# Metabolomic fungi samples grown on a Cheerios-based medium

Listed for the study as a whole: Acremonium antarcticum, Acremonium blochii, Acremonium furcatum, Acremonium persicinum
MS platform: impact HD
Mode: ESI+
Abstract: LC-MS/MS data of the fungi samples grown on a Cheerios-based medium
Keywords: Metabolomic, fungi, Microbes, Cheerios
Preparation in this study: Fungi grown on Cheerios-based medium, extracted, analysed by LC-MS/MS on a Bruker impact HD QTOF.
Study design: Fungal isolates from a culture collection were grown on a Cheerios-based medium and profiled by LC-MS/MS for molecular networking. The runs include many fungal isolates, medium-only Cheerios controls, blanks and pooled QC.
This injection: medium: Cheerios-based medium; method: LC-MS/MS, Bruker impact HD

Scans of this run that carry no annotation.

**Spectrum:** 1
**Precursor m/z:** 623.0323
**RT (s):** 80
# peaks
[289.9402]=36
[331.9552]=75
[351.9565]=64
[393.9703]=143
[413.9768]=100
[415.9698]=104
[455.9869]=129
[475.9924]=198
[477.9894]=292
[540.0071]=739
[541.0067]=88
[558.0164]=240
[559.0249]=40
[623.0325]=999
END

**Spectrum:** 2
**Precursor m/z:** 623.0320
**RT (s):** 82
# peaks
[287.9442]=44
[289.9424]=62
[331.9555]=66
[351.9601]=58
[353.9535]=51
[371.9637]=42
[393.9705]=168
[413.9806]=131
[415.9745]=93
[455.9864]=105
[457.9835]=45
[475.9957]=195
[477.9894]=275
[478.9900]=71
[540.0052]=801
[541.0052]=105
[558.0150]=243
[623.0327]=999
END

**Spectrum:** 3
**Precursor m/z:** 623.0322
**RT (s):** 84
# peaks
[289.9399]=42
[290.9307]=39
[331.9530]=84
[353.9600]=45
[393.9716]=149
[395.9648]=54
[413.9798]=69
[415.9724]=103
[455.9869]=166
[457.9817]=45
[475.9930]=153
[477.9883]=279
[478.9877]=48
[540.0071]=733
[541.0090]=99
[558.0197]=250
[559.0220]=41
[623.0331]=999
END

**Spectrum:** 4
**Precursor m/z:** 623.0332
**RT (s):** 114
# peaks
[125.9905]=55
[289.9438]=45
[331.9535]=72
[351.9618]=106
[353.9559]=65
[393.9692]=162
[413.9761]=125
[415.9702]=111
[455.9910]=217
[457.9826]=95
[475.9919]=183
[477.9866]=376
[478.9950]=57
[540.0070]=948
[541.0066]=129
[558.0186]=354
[559.0182]=43
[623.0324]=999
END

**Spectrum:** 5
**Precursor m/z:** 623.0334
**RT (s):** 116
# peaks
[248.9781]=44
[274.9317]=57
[289.9387]=61
[331.9502]=59
[351.9604]=84
[353.9582]=50
[391.9738]=58
[393.9718]=169
[413.9770]=95
[415.9709]=128
[455.9881]=201
[475.9936]=170
[477.9865]=230
[540.0051]=908
[541.0072]=69
[558.0171]=284
[559.0213]=54
[623.0324]=999
END

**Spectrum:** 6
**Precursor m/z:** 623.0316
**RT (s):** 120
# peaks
[206.9706]=39
[289.9436]=42
[329.9584]=41
[331.9525]=71
[351.9560]=67
[393.9715]=171
[413.9758]=114
[415.9762]=101
[455.9865]=144
[457.9839]=61
[475.9947]=177
[477.9859]=241
[478.9881]=62
[540.0047]=798
[541.0061]=122
[558.0185]=242
[623.0331]=999
END

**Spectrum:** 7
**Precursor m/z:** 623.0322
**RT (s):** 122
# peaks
[269.9347]=39
[331.9512]=51
[353.9554]=55
[373.9689]=45
[393.9709]=187
[395.9662]=42
[413.9776]=100
[415.9733]=109
[455.9877]=98
[475.9946]=222
[477.9894]=334
[478.9917]=56
[540.0068]=885
[541.0078]=113
[558.0185]=326
[623.0319]=999
END

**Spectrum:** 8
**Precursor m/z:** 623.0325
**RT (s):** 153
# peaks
[329.9609]=45
[331.9537]=85
[351.9626]=63
[353.9586]=38
[393.9725]=134
[411.9808]=39
[413.9800]=92
[415.9718]=98
[455.9917]=117
[457.9803]=43
[475.9945]=183
[477.9899]=369
[478.9904]=50
[540.0070]=871
[541.0089]=102
[558.0172]=312
[623.0309]=999
END

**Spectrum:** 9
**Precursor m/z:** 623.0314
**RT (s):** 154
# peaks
[290.9268]=49
[331.9520]=100
[351.9594]=59
[353.9530]=54
[371.9688]=51
[373.9603]=45
[393.9695]=229
[413.9746]=123
[415.9722]=73
[455.9863]=151
[457.9832]=82
[475.9946]=183
[477.9911]=344
[478.9915]=45
[540.0059]=850
[541.0164]=97
[558.0177]=227
[623.0320]=999
END

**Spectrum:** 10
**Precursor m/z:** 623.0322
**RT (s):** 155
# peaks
[247.9321]=37
[289.9435]=48
[331.9524]=68
[353.9592]=43
[391.9725]=37
[393.9722]=151
[413.9761]=106
[415.9709]=106
[455.9881]=100
[457.9829]=57
[475.9945]=118
[477.9890]=244
[519.9955]=42
[540.0074]=786
[541.0087]=102
[558.0169]=289
[623.0316]=999
END

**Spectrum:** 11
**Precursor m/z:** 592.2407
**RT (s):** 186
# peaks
[185.1063]=256
[197.0462]=258
[242.1409]=241
[335.1122]=550
[362.1000]=347
[364.1130]=999
[421.1539]=427
[436.1584]=267
[438.1796]=618
[490.1347]=311
[492.1496]=233
[494.1651]=389
[508.1438]=370
[525.1447]=199
[545.2234]=205
[548.2139]=199
[561.2209]=244
[563.2369]=846
END

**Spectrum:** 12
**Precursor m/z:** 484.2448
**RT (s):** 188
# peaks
[181.0824]=18
[209.0765]=27
[223.0958]=22
[237.1102]=17
[239.1236]=28
[251.1255]=25
[253.1066]=34
[253.1414]=999
[254.1437]=152
[255.1235]=26
[267.1229]=25
[296.1289]=20
[352.1875]=18
[368.1846]=16
[379.1988]=38
[437.2431]=130
[438.2466]=26
[482.2309]=16
END

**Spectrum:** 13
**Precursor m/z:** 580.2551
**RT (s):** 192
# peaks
[200.1315]=80
[242.1412]=82
[268.0602]=165
[322.0718]=162
[348.1198]=520
[349.1209]=107
[405.1562]=224
[406.1635]=77
[422.1824]=340
[423.1846]=116
[478.1754]=167
[529.2313]=114
[532.2166]=120
[547.2432]=332
[548.2488]=169
[562.2452]=999
[563.2470]=383
[580.2554]=563
END

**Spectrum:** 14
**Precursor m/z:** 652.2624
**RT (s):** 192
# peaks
[200.1315]=32
[242.1429]=29
[422.1212]=221
[423.1241]=46
[450.2404]=999
[451.2417]=362
[452.2462]=67
[479.1591]=82
[480.1606]=43
[496.1824]=107
[497.1895]=26
[552.1727]=68
[553.1782]=29
[603.2289]=50
[604.2308]=29
[606.2199]=55
[621.2458]=109
[622.2495]=51
END

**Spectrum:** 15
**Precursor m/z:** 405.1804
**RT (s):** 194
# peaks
[119.0242]=103
[234.0898]=60
[235.0974]=94
[236.0984]=17
[261.0814]=18
[262.0840]=153
[263.0927]=433
[264.0969]=85
[277.0709]=27
[280.1179]=18
[290.0796]=102
[291.0865]=63
[292.0928]=19
[318.0760]=180
[319.0837]=999
[320.0861]=245
[335.1029]=105
[336.1050]=31
END

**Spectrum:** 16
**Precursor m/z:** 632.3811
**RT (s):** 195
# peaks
[200.1315]=112
[404.1098]=999
[404.1732]=168
[405.1126]=180
[450.2400]=477
[451.2431]=148
[461.1451]=428
[462.1521]=136
[478.1731]=510
[479.1760]=138
[530.1688]=138
[534.1629]=309
[535.1664]=109
[543.1928]=140
[585.2226]=186
[588.2095]=215
[603.2325]=583
[604.2386]=216
END

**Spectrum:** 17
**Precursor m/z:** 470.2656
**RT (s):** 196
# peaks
[70.0660]=18
[176.1440]=16
[246.1120]=17
[298.1443]=97
[299.1483]=18
[336.1967]=34
[354.2070]=105
[355.2109]=28
[421.2499]=29
[422.2540]=10
[423.2653]=999
[424.2685]=322
[425.2722]=48
[470.2666]=30
END

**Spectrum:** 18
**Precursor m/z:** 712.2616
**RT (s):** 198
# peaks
[326.0777]=133
[344.0885]=423
[474.1418]=139
[475.1479]=95
[481.1126]=104
[482.1200]=544
[483.1237]=130
[528.1890]=90
[543.2129]=283
[544.2180]=201
[612.1739]=252
[613.1780]=96
[666.2202]=179
[667.2236]=77
[681.2440]=999
[682.2478]=453
[683.2498]=117
[712.2628]=78
END

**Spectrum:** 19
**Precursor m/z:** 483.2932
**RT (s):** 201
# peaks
[84.0816]=76
[190.1550]=32
[207.0660]=25
[245.1345]=39
[251.1221]=45
[253.1416]=999
[254.1446]=115
[255.1137]=33
[271.1499]=31
[273.1313]=24
[296.1291]=34
[353.1959]=43
[367.2387]=24
[405.2262]=37
[435.2650]=658
[436.2674]=151
[437.2651]=49
[439.2631]=28
END

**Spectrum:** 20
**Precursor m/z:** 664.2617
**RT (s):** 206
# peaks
[348.1106]=142
[420.1158]=62
[434.2446]=266
[435.2451]=93
[466.2310]=65
[562.1578]=178
[564.1730]=999
[565.1777]=389
[566.1796]=117
[574.2280]=68
[590.2246]=258
[591.2296]=76
[602.2249]=370
[603.2258]=128
[618.2189]=93
[631.2313]=67
[633.2454]=458
[634.2465]=180
END

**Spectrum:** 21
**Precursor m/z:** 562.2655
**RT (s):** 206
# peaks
[120.0803]=285
[287.1178]=259
[332.1252]=360
[333.1674]=482
[367.1256]=365
[399.1754]=999
[399.6770]=761
[422.1483]=332
[433.7082]=364
[450.2396]=510
[460.1618]=855
[461.1659]=409
[462.1439]=288
[464.1236]=287
[464.1563]=492
[490.2090]=486
[496.1813]=725
[515.2267]=282
END

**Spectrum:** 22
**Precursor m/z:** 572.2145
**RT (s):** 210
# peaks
[300.0656]=95
[334.0942]=109
[409.0941]=213
[410.1001]=70
[425.0892]=86
[427.1068]=146
[454.1158]=625
[455.1187]=196
[470.1115]=205
[471.1157]=78
[472.1265]=999
[473.1306]=331
[474.1335]=79
[474.1782]=65
[506.1817]=77
[524.1921]=91
[541.1963]=357
[542.2010]=132
END

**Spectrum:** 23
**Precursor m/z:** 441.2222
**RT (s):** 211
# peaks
[138.1263]=170
[181.0483]=122
[209.0781]=135
[253.1418]=173
[317.0875]=127
[333.0953]=169
[348.1103]=380
[349.1142]=213
[350.1212]=115
[377.1806]=173
[377.6854]=127
[378.1834]=162
[391.1773]=511
[391.6800]=414
[392.1772]=162
[406.2505]=240
[434.2451]=999
[435.2491]=266
END

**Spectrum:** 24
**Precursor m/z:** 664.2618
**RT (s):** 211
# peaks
[193.0722]=180
[322.1290]=396
[348.1072]=107
[390.1928]=999
[391.1967]=235
[450.2406]=117
[460.1615]=217
[528.2233]=232
[562.1589]=221
[563.1587]=107
[564.1709]=681
[565.1757]=289
[600.2072]=135
[602.2219]=126
[631.2228]=138
[633.2460]=276
[634.2552]=127
[662.2501]=118
END

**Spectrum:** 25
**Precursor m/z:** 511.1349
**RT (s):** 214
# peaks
[92.0502]=16
[120.0440]=287
[121.0476]=32
[144.0445]=13
[146.0232]=15
[172.0402]=35
[200.0343]=999
[201.0373]=133
[202.0387]=12
[218.0454]=55
[291.0782]=11
[319.0710]=100
[320.0725]=21
[337.0815]=20
END

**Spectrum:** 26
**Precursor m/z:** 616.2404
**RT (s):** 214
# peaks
[200.1299]=153
[326.0782]=901
[327.0793]=166
[383.1142]=423
[384.1179]=179
[390.2555]=249
[400.1422]=585
[418.2486]=534
[419.2544]=194
[456.1297]=422
[507.1917]=258
[510.1782]=173
[516.1513]=194
[518.1642]=276
[525.2025]=999
[526.2056]=455
[556.2200]=230
[585.2266]=204
END

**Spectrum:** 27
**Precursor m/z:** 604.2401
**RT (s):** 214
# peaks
[322.1300]=154
[390.1930]=128
[390.2555]=178
[418.2494]=428
[419.2508]=257
[425.0883]=116
[457.1144]=131
[459.1314]=158
[470.1098]=448
[502.1363]=999
[503.1410]=350
[504.1511]=563
[505.1519]=196
[506.2026]=200
[538.1918]=120
[571.2072]=301
[572.2078]=167
[573.2214]=267
END

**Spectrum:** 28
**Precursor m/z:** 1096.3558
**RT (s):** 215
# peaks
[390.2523]=65
[418.2506]=140
[486.1409]=157
[487.1446]=63
[524.1969]=101
[542.2397]=331
[543.2408]=79
[553.1996]=89
[554.2079]=55
[555.2102]=999
[556.2125]=383
[557.2270]=67
[584.2160]=53
[586.2296]=731
[587.2324]=159
[588.2427]=179
[722.2842]=223
[723.2854]=78
END

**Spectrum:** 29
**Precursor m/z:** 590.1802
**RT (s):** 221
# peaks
[157.0050]=141
[289.0722]=179
[318.0308]=69
[334.0936]=177
[340.0933]=65
[358.1030]=107
[445.0706]=188
[446.0756]=73
[447.0704]=68
[490.0922]=999
[491.0959]=301
[492.0898]=336
[493.0938]=86
[542.1603]=73
[544.1449]=65
[559.1622]=300
[560.1642]=125
[561.1607]=109
END

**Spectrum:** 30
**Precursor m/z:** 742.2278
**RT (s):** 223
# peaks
[348.1100]=145
[384.1422]=510
[469.1156]=198
[486.1405]=275
[504.1082]=434
[505.1141]=322
[506.1125]=270
[507.1131]=138
[542.1595]=136
[573.1755]=337
[574.1826]=143
[642.1377]=469
[643.1436]=166
[644.1421]=201
[711.2098]=999
[712.2125]=498
[713.2104]=471
[714.2112]=151
END

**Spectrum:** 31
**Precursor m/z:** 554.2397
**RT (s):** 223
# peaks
[121.0648]=504
[137.0575]=182
[193.0718]=170
[198.1306]=162
[251.1260]=538
[289.0715]=473
[318.0801]=144
[320.1165]=170
[322.1305]=157
[327.1375]=190
[334.0919]=999
[335.1006]=642
[336.1112]=161
[390.1919]=311
[391.1936]=164
[403.1632]=540
[404.1696]=303
[523.2191]=303
END

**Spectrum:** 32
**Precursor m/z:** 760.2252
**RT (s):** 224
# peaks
[319.0829]=231
[325.0340]=213
[327.0492]=198
[334.0929]=405
[335.1009]=200
[336.1079]=241
[386.1645]=213
[404.1730]=370
[405.1764]=190
[530.0834]=270
[604.1467]=253
[660.1362]=999
[661.1419]=478
[662.1434]=198
[729.2061]=859
[730.2086]=452
[731.2181]=185
[746.2834]=431
END

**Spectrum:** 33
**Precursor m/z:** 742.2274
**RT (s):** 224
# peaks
[468.1311]=145
[486.1410]=266
[487.1467]=153
[506.1814]=160
[524.1932]=162
[624.1270]=286
[626.1281]=122
[642.1389]=690
[643.1417]=291
[644.1364]=245
[668.1940]=158
[680.1910]=412
[681.1940]=187
[711.2096]=999
[712.2137]=422
[713.2101]=394
[714.2130]=139
[742.2257]=147
END

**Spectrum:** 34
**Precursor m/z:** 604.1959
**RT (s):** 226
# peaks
[157.0048]=90
[348.1094]=270
[386.1614]=92
[473.0884]=69
[504.1074]=999
[505.1114]=345
[506.1062]=340
[507.1093]=91
[530.1592]=206
[531.1624]=67
[532.1579]=67
[542.1594]=283
[543.1613]=99
[544.1581]=96
[558.1544]=90
[573.1779]=411
[574.1809]=155
[575.1766]=146
END

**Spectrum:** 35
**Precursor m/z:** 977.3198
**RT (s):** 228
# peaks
[317.1034]=13
[339.0847]=312
[340.0882]=79
[341.1003]=999
[342.1037]=198
[343.1062]=29
END

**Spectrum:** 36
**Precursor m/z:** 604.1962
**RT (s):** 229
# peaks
[157.0055]=139
[317.0981]=166
[319.1187]=106
[348.1095]=377
[349.1151]=103
[386.1631]=144
[504.1072]=999
[505.1133]=396
[506.1068]=387
[507.1098]=107
[530.1602]=239
[542.1591]=298
[544.1568]=121
[570.2512]=118
[573.1788]=344
[574.1836]=140
[575.1794]=135
[588.2628]=200
END

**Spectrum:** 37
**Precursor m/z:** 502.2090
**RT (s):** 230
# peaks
[172.1119]=806
[261.0770]=301
[289.0723]=353
[344.1086]=508
[357.0991]=388
[358.1048]=621
[366.1154]=999
[371.0971]=383
[374.1252]=561
[379.1066]=316
[380.1120]=559
[386.1031]=362
[394.1057]=419
[395.1117]=325
[402.1195]=307
[437.1612]=366
[453.1147]=343
[469.1309]=400
END

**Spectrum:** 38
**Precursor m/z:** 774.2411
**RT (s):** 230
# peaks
[327.0499]=170
[332.0914]=111
[333.0979]=274
[348.1100]=649
[349.1153]=259
[350.1252]=363
[386.1618]=309
[657.1267]=183
[658.1360]=179
[674.1522]=999
[675.1575]=606
[676.1624]=220
[712.2054]=371
[713.2070]=184
[743.2232]=676
[744.2267]=272
[745.2322]=165
[774.2434]=135
END

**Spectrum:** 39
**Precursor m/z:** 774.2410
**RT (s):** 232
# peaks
[120.0437]=245
[233.1158]=194
[333.0988]=286
[348.1087]=655
[349.1172]=339
[350.1252]=310
[386.1578]=361
[416.1730]=175
[657.1216]=200
[658.1353]=180
[674.1518]=999
[675.1525]=630
[676.1536]=401
[677.1381]=223
[712.2008]=237
[743.2154]=448
[744.2188]=342
[745.2332]=262
END

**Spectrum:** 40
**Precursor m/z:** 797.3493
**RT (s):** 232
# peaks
[165.0538]=338
[303.0508]=332
[443.2271]=286
[567.2055]=400
[607.2169]=205
[650.2238]=231
[652.2375]=268
[679.2474]=333
[680.2516]=186
[695.2468]=999
[696.2461]=533
[697.2579]=631
[698.2661]=324
[764.3159]=891
[765.3201]=505
[766.3290]=984
[767.3326]=362
[797.3510]=313
END

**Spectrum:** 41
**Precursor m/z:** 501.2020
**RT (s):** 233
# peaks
[214.1226]=406
[261.0768]=329
[333.0974]=255
[357.1005]=710
[358.1074]=433
[365.1060]=308
[366.1147]=263
[371.0963]=999
[379.1076]=761
[380.1106]=486
[381.0982]=371
[382.1049]=289
[383.1139]=275
[393.1041]=744
[394.1090]=489
[402.1194]=488
[453.1185]=285
[454.1182]=254
END

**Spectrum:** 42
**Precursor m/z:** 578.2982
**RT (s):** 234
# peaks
[268.0613]=949
[289.0736]=333
[332.0892]=689
[333.0958]=526
[348.1117]=458
[348.1546]=345
[349.1172]=942
[350.1208]=307
[416.1734]=297
[452.1123]=419
[453.1188]=999
[454.1244]=392
[468.1260]=547
[469.1317]=734
[470.1386]=488
[485.1317]=410
[536.1927]=292
[537.1991]=344
END

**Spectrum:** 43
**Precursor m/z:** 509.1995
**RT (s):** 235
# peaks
[193.0732]=173
[289.0724]=356
[322.1304]=328
[332.0872]=232
[333.0964]=278
[346.0958]=218
[366.1039]=173
[374.1152]=185
[379.1000]=239
[387.1032]=482
[388.1109]=284
[390.1925]=999
[391.1969]=242
[401.1006]=557
[402.1100]=276
[410.1150]=178
[442.1899]=209
[469.1119]=316
END

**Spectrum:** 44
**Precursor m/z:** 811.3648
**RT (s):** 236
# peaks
[424.2133]=238
[555.2136]=198
[572.2384]=337
[692.2383]=165
[693.2637]=449
[694.2689]=269
[709.2639]=271
[710.2708]=284
[711.2761]=734
[712.2825]=364
[713.2905]=171
[749.3279]=339
[750.3321]=148
[778.3324]=265
[780.3488]=999
[781.3479]=474
[782.3608]=225
[811.3669]=363
END

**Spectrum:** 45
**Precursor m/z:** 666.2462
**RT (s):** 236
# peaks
[157.0050]=214
[189.1659]=203
[200.0349]=102
[202.0511]=543
[203.0533]=80
[289.0709]=73
[333.0980]=156
[334.0988]=78
[348.1104]=82
[349.1138]=81
[390.2064]=186
[398.2293]=99
[424.2141]=386
[425.2185]=127
[510.2484]=999
[511.2517]=274
[663.3019]=76
[666.2456]=211
END

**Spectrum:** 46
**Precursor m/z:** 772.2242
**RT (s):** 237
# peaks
[325.0347]=168
[332.0905]=150
[333.0974]=118
[348.1097]=436
[349.1163]=227
[350.1249]=100
[386.1628]=133
[416.1715]=325
[655.1101]=119
[656.1158]=123
[672.1364]=999
[673.1420]=550
[674.1486]=340
[710.1890]=241
[711.1915]=121
[741.2067]=611
[742.2097]=302
[743.2202]=148
END

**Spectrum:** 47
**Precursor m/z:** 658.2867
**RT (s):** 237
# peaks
[139.0383]=999
[167.0300]=262
[185.1086]=241
[200.1306]=302
[223.0965]=457
[263.0945]=316
[280.1193]=447
[333.0964]=265
[336.1069]=461
[376.1790]=238
[390.1907]=243
[401.1153]=301
[404.1692]=257
[405.1802]=897
[406.1830]=343
[443.1607]=257
[557.2123]=266
[560.2430]=247
END

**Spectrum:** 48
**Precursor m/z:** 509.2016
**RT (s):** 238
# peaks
[332.0900]=230
[357.1005]=298
[365.1091]=251
[371.0988]=228
[379.1082]=440
[387.1172]=261
[392.1035]=586
[393.1089]=296
[400.1131]=999
[401.1158]=629
[408.1209]=304
[409.1266]=614
[416.1719]=246
[420.6507]=264
[434.1428]=263
[435.1471]=242
[443.1587]=335
[453.1178]=337
END

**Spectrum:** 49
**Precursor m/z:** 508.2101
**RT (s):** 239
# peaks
[332.0894]=263
[357.1001]=402
[379.1046]=540
[387.1139]=280
[392.1022]=720
[400.1096]=999
[401.1122]=699
[408.1211]=301
[409.1254]=624
[416.1754]=336
[434.1474]=275
[435.1510]=317
[443.1582]=267
[452.1095]=400
[453.1205]=854
[454.1210]=335
[468.1267]=276
[469.1435]=275
END

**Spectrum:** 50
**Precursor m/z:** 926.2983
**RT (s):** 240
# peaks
[245.0648]=165
[353.0788]=443
[367.1048]=162
[570.0286]=138
[738.1884]=329
[770.2217]=189
[772.2194]=130
[781.1917]=313
[782.1923]=243
[783.2032]=140
[826.2129]=999
[827.2115]=583
[828.2233]=386
[867.2855]=224
[868.2837]=159
[895.2827]=255
[896.2823]=188
[926.2970]=172
END

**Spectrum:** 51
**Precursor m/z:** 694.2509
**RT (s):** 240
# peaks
[165.0533]=299
[214.0718]=128
[215.0105]=171
[285.0536]=106
[343.1120]=683
[343.1853]=286
[344.1173]=136
[346.0934]=260
[353.0773]=611
[355.0779]=147
[401.1068]=119
[408.1075]=999
[409.1171]=246
[416.1174]=341
[417.1284]=356
[427.1343]=124
[442.1411]=128
[469.1134]=196
END

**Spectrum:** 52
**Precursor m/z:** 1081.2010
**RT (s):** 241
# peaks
[375.0615]=999
[376.0647]=195
[377.0590]=327
[378.0622]=56
[381.0584]=40
[382.0578]=46
[383.0577]=14
[549.0893]=21
[549.5906]=12
[550.0888]=13
END

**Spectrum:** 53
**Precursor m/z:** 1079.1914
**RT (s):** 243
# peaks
[351.0645]=20
[373.0464]=999
[374.0502]=325
[375.0450]=885
[376.0480]=215
[377.0561]=73
[396.0352]=23
[397.0351]=22
[553.0538]=48
[553.5560]=29
[554.0524]=59
[554.5554]=31
[555.0529]=26
[562.0598]=27
[562.5601]=18
[563.0590]=40
[563.5589]=22
[564.0585]=23
END

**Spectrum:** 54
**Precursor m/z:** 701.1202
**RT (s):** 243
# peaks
[291.0419]=15
[319.0376]=12
[320.0453]=35
[321.0187]=16
[322.0439]=10
[336.0404]=117
[337.0438]=19
[338.0381]=32
[351.0647]=999
[351.3124]=12
[352.0675]=248
[353.0620]=376
[354.0648]=51
END

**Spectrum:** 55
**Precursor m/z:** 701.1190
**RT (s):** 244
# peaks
[291.0426]=13
[320.0448]=29
[321.0182]=14
[336.0401]=94
[337.0437]=15
[338.0378]=25
[351.0639]=999
[352.0671]=175
[353.0617]=270
[354.0651]=37
END

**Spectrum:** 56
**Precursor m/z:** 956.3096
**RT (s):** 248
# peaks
[289.0668]=94
[333.1029]=141
[417.1823]=92
[418.1867]=96
[753.1769]=262
[754.1778]=102
[856.2233]=999
[857.2286]=466
[858.2363]=283
[888.2474]=86
[894.2731]=138
[910.2745]=163
[911.2557]=99
[925.2935]=244
[926.2822]=147
[927.3096]=128
[927.4058]=128
[956.3029]=208
END

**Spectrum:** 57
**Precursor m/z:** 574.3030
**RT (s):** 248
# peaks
[289.0717]=104
[302.1528]=121
[303.1808]=48
[343.1999]=63
[420.2049]=76
[429.1920]=237
[430.1996]=83
[472.2093]=79
[474.2143]=999
[475.2182]=296
[476.2224]=55
[488.2268]=74
[489.2386]=139
[490.2347]=48
[505.2309]=112
[526.2849]=119
[543.2859]=279
[544.2877]=110
END

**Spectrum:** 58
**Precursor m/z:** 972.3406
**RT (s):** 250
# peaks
[350.1236]=69
[769.2080]=338
[770.2126]=184
[835.2669]=82
[872.2510]=999
[873.2593]=578
[874.2635]=190
[883.2587]=65
[903.2731]=136
[904.2765]=92
[910.3056]=98
[911.2995]=76
[926.3038]=173
[927.3000]=77
[940.3132]=65
[941.3211]=246
[942.3240]=132
[972.3420]=261
END

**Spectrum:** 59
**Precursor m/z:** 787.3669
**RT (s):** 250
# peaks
[432.2038]=655
[433.2087]=270
[501.2732]=999
[502.2803]=290
[556.1812]=196
[572.2329]=188
[624.2454]=259
[669.2743]=501
[670.2678]=235
[685.2969]=194
[687.2784]=484
[688.2800]=460
[718.3009]=189
[754.3660]=271
[755.3726]=211
[756.3503]=763
[757.3539]=420
[787.3666]=366
END

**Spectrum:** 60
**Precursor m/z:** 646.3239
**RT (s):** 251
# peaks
[200.1311]=89
[242.1422]=101
[346.1775]=95
[416.1820]=999
[417.1858]=275
[473.2188]=291
[474.2242]=165
[490.2458]=460
[491.2495]=120
[546.2356]=285
[547.2422]=114
[555.2607]=97
[597.2966]=230
[598.2975]=102
[600.2823]=211
[615.3063]=669
[616.3103]=322
[646.3246]=96
END

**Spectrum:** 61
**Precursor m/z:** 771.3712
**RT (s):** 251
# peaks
[540.1888]=95
[540.2676]=74
[557.2143]=105
[558.2198]=73
[608.2526]=232
[609.2549]=126
[617.2729]=78
[653.2725]=716
[654.2756]=330
[655.2797]=80
[671.2836]=515
[672.2877]=260
[686.3054]=76
[723.3481]=100
[740.3535]=999
[741.3580]=478
[742.3613]=149
[771.3721]=317
END

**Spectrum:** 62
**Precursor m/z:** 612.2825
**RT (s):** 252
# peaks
[139.0388]=860
[140.0424]=66
[167.0340]=211
[168.0379]=32
[181.0843]=19
[193.0724]=315
[194.0719]=21
[198.1284]=42
[223.0975]=91
[320.1146]=30
[322.1302]=564
[323.1333]=129
[334.1302]=19
[390.1935]=999
[391.1956]=279
[392.1995]=30
[410.2365]=18
[612.2828]=36
END

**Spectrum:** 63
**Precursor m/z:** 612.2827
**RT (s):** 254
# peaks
[123.0430]=107
[139.0395]=381
[140.0432]=116
[145.1010]=86
[167.0357]=174
[192.0647]=99
[193.0750]=303
[195.0981]=106
[198.1271]=109
[209.0747]=108
[223.0972]=136
[322.1305]=673
[323.1391]=85
[332.0863]=101
[390.1948]=999
[391.1956]=204
[584.2590]=95
[584.3834]=104
END

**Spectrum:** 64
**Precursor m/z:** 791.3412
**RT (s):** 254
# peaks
[202.0490]=39
[386.1730]=21
[404.1836]=21
[411.1089]=21
[413.0893]=29
[558.2371]=56
[559.2433]=29
[560.2520]=27
[584.2509]=999
[585.2546]=356
[586.2576]=101
[587.2601]=25
[627.3054]=28
[691.2504]=39
[692.2619]=27
[696.2697]=121
[765.3358]=194
[766.3423]=32
END

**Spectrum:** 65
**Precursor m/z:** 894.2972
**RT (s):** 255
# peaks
[336.1145]=23
[348.1105]=25
[350.1238]=22
[390.1921]=20
[458.0886]=91
[459.0892]=31
[584.2485]=338
[585.2526]=108
[586.2466]=31
[659.1682]=18
[788.2596]=19
[796.1917]=23
[816.2611]=31
[817.2678]=22
[865.2578]=30
[876.2924]=53
[877.2902]=41
[894.2975]=999
END

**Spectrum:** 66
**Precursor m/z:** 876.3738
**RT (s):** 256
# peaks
[289.0729]=109
[417.1805]=110
[528.2253]=111
[584.2510]=999
[585.2521]=424
[772.2263]=201
[773.2299]=543
[774.2366]=254
[775.2303]=122
[799.2792]=117
[810.2766]=152
[811.2816]=327
[812.2836]=134
[841.3014]=236
[842.3035]=571
[843.3062]=208
[844.3092]=115
[873.3194]=525
END

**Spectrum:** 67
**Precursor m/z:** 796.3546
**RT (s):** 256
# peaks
[234.1609]=117
[429.1920]=216
[446.2202]=573
[465.2801]=109
[515.2901]=999
[528.2246]=238
[570.1987]=126
[584.2466]=111
[588.2132]=174
[601.2171]=113
[683.2841]=205
[701.2931]=815
[702.2989]=188
[727.3469]=179
[739.3456]=469
[755.3405]=114
[765.3389]=153
[770.3677]=455
END

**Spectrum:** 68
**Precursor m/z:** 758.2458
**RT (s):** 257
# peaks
[472.0870]=49
[514.1010]=55
[627.1378]=54
[658.1577]=999
[659.1616]=435
[660.1662]=111
[668.2145]=48
[684.2089]=223
[685.2139]=92
[695.2009]=48
[696.2095]=375
[697.2126]=178
[698.2158]=42
[712.2038]=94
[727.2283]=493
[728.2322]=252
[729.2338]=65
[758.2474]=81
END

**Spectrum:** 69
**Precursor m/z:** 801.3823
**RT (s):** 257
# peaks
[429.1933]=133
[446.2208]=537
[447.2210]=191
[515.2895]=999
[516.2949]=230
[571.2048]=131
[573.2499]=178
[588.2101]=236
[683.2861]=172
[701.2928]=665
[702.2993]=352
[727.3461]=157
[739.3442]=375
[740.3483]=220
[770.3646]=570
[771.3671]=325
[772.3785]=134
[801.3813]=322
END

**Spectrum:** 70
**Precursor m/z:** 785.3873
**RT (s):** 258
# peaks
[554.2035]=104
[571.2300]=172
[572.2225]=158
[667.2892]=348
[668.2928]=172
[685.2984]=729
[686.3021]=366
[687.3054]=101
[693.3395]=130
[705.3391]=97
[711.3513]=197
[723.3510]=398
[724.3545]=177
[739.3458]=95
[754.3690]=999
[755.3721]=492
[756.3750]=131
[785.3876]=278
END

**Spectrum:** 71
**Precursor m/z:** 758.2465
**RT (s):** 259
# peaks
[333.1004]=133
[348.1083]=169
[350.1230]=140
[417.1812]=124
[656.1419]=144
[658.1584]=999
[659.1583]=380
[660.1404]=265
[661.1537]=133
[684.2111]=206
[685.2080]=103
[696.2085]=473
[697.2130]=154
[712.2034]=158
[727.2283]=471
[728.2279]=296
[729.2083]=134
[758.2432]=117
END

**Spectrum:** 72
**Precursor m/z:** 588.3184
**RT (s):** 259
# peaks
[224.1290]=127
[237.1082]=136
[316.0848]=142
[332.0903]=145
[333.0960]=265
[348.1091]=322
[349.1246]=129
[360.1965]=129
[386.1636]=141
[457.2094]=136
[486.1402]=191
[488.2297]=999
[489.2329]=494
[514.2850]=200
[526.2808]=295
[557.3000]=290
[558.3049]=156
[585.2537]=128
END

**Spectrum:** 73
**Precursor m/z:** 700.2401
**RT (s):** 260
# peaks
[123.0408]=58
[137.0576]=40
[193.0804]=56
[198.1263]=40
[200.0349]=55
[237.1113]=56
[255.1209]=45
[300.0859]=95
[322.1323]=39
[381.1920]=40
[502.1143]=81
[503.1186]=228
[504.1260]=76
[630.1572]=52
[632.1778]=489
[633.1830]=130
[634.1907]=44
[700.2404]=999
END

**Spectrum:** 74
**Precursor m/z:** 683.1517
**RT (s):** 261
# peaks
[120.0437]=371
[123.0421]=29
[137.0550]=28
[165.0558]=52
[200.0341]=999
[201.0376]=139
[209.0769]=28
[218.0449]=79
[237.1058]=26
[255.1193]=47
[319.0721]=153
[320.0737]=26
[329.1585]=32
[333.0967]=26
[333.1705]=26
[337.0829]=104
[367.1712]=26
[537.1976]=24
END
